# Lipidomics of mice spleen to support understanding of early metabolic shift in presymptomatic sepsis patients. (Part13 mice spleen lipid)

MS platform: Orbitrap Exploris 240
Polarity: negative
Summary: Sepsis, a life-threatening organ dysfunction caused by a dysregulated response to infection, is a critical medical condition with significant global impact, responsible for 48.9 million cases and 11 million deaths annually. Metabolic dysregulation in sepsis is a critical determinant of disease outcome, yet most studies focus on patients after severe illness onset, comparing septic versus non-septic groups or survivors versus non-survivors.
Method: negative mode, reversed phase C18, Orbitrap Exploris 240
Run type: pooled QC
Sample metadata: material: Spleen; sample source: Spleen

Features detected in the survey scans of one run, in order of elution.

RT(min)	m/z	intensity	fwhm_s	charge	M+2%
13.48	1216.135	9.6e5	4	-	-
13.48	965.325	8.9e5	3	-	-
13.48	1185.184	8.4e5	3	1	65
13.48	1242.074	4.2e5	12	1	-
13.48	249.978	3.9e5	21	-	-
13.48	818.628	3.8e5	8	-	-
13.48	1126.177	3.7e5	3	-	-
13.48	1056.093	3.1e5	3	-	-
13.49	1033.183	2.5e6	4	1	69
13.49	881.141	2.1e6	4	-	-
13.49	1092.057	2.0e6	5	1	68
13.49	1110.117	1.1e6	5	1	93
13.49	1205.101	1.0e6	3	1	76
13.49	1039.196	8.1e5	4	-	-
13.49	1204.099	7.1e5	3	-	-
13.49	1183.197	4.8e5	7	1	-
13.49	702.545	3.2e5	3	-	-
13.51	1011.136	7.7e5	5	-	-
13.51	845.153	4.0e5	3	-	-
13.51	235.926	3.5e5	18	-	-
13.52	780.590	1.6e6	5	1	16
13.52	868.643	4.1e5	4	-	-
13.52	507.121	3.5e5	3	-	-
13.52	1027.244	3.1e5	7	-	-
13.53	834.189	2.2e6	3	1	38
13.53	1041.124	8.8e5	3	-	-
13.53	461.116	6.6e5	4	-	-
13.53	1050.152	3.1e5	5	-	-
13.53	440.889	3.0e5	8	-	-
13.54	833.189	2.2e6	4	-	-
13.54	639.127	6.9e5	3	-	-
13.54	1303.202	5.7e5	5	1	96
13.54	640.129	5.5e5	3	-	-
13.55	728.559	2.1e6	5	1	-
13.55	1277.101	1.1e6	3	1	-
13.55	1270.224	7.5e5	5	-	-
13.55	1380.222	5.1e5	7	1	-
13.55	1205.282	4.1e5	3	-	-
13.55	1310.172	3.6e5	6	-	-
13.56	1109.250	1.8e6	3	1	80
13.56	1040.210	9.0e5	3	-	-
13.56	1369.153	4.8e5	3	-	-
13.57	1232.201	2.5e6	3	-	-
13.57	922.151	2.2e6	3	-	-
13.57	921.150	2.0e6	4	-	-
13.57	950.165	1.8e6	3	-	-
13.57	949.164	1.7e6	3	-	-
13.57	967.323	1.2e6	4	-	-
13.57	804.590	9.5e5	4	-	-
13.57	935.202	8.9e5	4	-	-
13.57	850.111	6.3e5	10	-	-
13.58	1071.166	3.0e6	7	-	-
13.58	936.112	1.4e6	8	-	-
13.58	937.109	1.4e6	5	1	-
13.58	937.200	8.9e5	3	-	-
13.59	925.662	2.9e6	6	1	-
13.59	1221.185	1.9e6	5	1	90
13.59	987.631	1.1e6	3	-	-
13.59	1329.194	9.8e5	7	1	-
13.59	993.650	9.1e5	5	-	-
13.59	955.123	5.0e5	6	-	-
13.60	1247.255	1.9e6	8	1	-
13.60	203.074	1.4e6	5	-	-
13.60	293.578	1.0e6	3	-	-
13.60	293.827	9.8e5	3	-	-
13.60	293.328	9.4e5	3	-	-
13.60	1398.325	8.9e5	3	-	-
13.60	1161.149	8.5e5	6	-	-
13.60	371.065	8.0e5	12	-	-
13.60	713.056	7.2e5	4	-	-
13.60	1027.238	6.7e5	4	-	-
13.60	803.198	6.1e5	6	-	-
13.60	227.491	5.6e5	6	-	-
13.61	878.216	3.2e6	3	1	42
13.61	877.212	3.1e6	3	-	-
13.61	1200.286	3.0e6	4	1	71
13.61	299.044	2.7e6	4	-	-
13.61	1199.286	2.4e6	4	-	-
13.61	1175.110	2.3e6	5	1	-
13.61	1189.232	1.5e6	6	-	-
13.61	567.088	1.3e6	6	1	-
13.61	1146.097	1.3e6	5	-	-
13.61	1016.726	1.2e6	3	-	-
13.61	995.079	1.2e6	6	1	57
13.61	822.601	1.0e6	5	-	-
13.61	201.071	9.7e5	5	-	-
13.61	804.197	8.9e5	2	1	-
13.61	390.096	8.8e5	3	-	-
13.61	1013.134	7.6e5	3	-	-
13.61	294.077	6.8e5	3	-	-
13.61	1227.208	6.4e5	3	-	-
13.61	1070.096	6.2e5	6	1	-
13.61	317.073	6.0e5	5	-	-
13.61	849.646	5.6e5	5	-	-
13.61	227.495	5.6e5	6	-	-
13.62	1131.133	1.3e6	5	1	108
13.62	998.076	8.0e5	5	1	-
13.64	1246.255	2.7e6	8	-	-
13.64	861.182	2.2e6	3	-	-
13.64	862.184	2.0e6	3	-	-
